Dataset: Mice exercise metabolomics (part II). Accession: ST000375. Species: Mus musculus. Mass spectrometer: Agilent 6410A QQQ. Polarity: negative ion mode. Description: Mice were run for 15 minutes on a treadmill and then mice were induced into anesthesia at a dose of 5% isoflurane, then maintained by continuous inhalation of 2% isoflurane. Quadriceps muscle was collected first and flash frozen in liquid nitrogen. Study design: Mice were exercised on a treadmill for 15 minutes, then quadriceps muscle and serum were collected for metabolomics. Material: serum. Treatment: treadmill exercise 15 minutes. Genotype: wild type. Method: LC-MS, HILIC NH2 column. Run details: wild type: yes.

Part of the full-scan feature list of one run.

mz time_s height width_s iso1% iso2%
1141.028 1088 2.2e3 18 - -
736.045 1088 1.9e3 18 - -
719.054 1088 1.9e3 14 25 -
229.015 1088 1.4e3 10 - -
844.933 1088 1.4e3 23 - -
564.953 1088 1.2e3 20 29 -
1092.079 1088 1.2e3 13 92 -
1100.565 1088 9.5e2 12 97 -
173.015 1089 2.3e3 17 - -
577.059 1089 1.9e3 15 20 -
791.000 1089 1.8e3 22 35 -
926.045 1089 1.3e3 15 70 -
1179.040 1089 9.3e2 16 - -
1081.587 1090 3.0e3 11 - -
907.066 1090 2.9e3 13 59 -
773.000 1090 2.1e3 20 33 20
708.153 1090 2.1e3 7 32 -
1073.101 1090 1.7e3 12 78 -
451.013 1090 1.5e3 23 31 -
1062.109 1091 3.8e3 11 85 -
427.013 1091 2.7e3 18 - -
360.106 1091 1.9e3 10 - -
703.072 1091 1.9e3 14 30 -
737.042 1091 1.7e3 15 - -
1100.065 1091 1.3e3 13 73 -
797.008 1091 1.1e3 13 44 -
739.052 1091 8.6e2 19 - -
150.981 1092 2.7e3 18 - -
899.078 1092 1.6e3 12 61 -
138.979 1092 1.3e3 9 - -
918.052 1092 1.2e3 14 70 -
1093.072 1092 9.2e2 13 - -
693.087 1093 3.1e3 6 37 -
711.099 1093 2.0e3 6 40 -
146.046 1093 1.3e3 9 - -
1054.124 1093 1.1e3 9 70 -
268.075 1093 1.0e3 8 - -
1087.095 1093 1.0e3 17 - -
637.114 1094 3.9e3 5 25 -
128.036 1094 1.6e3 9 - -
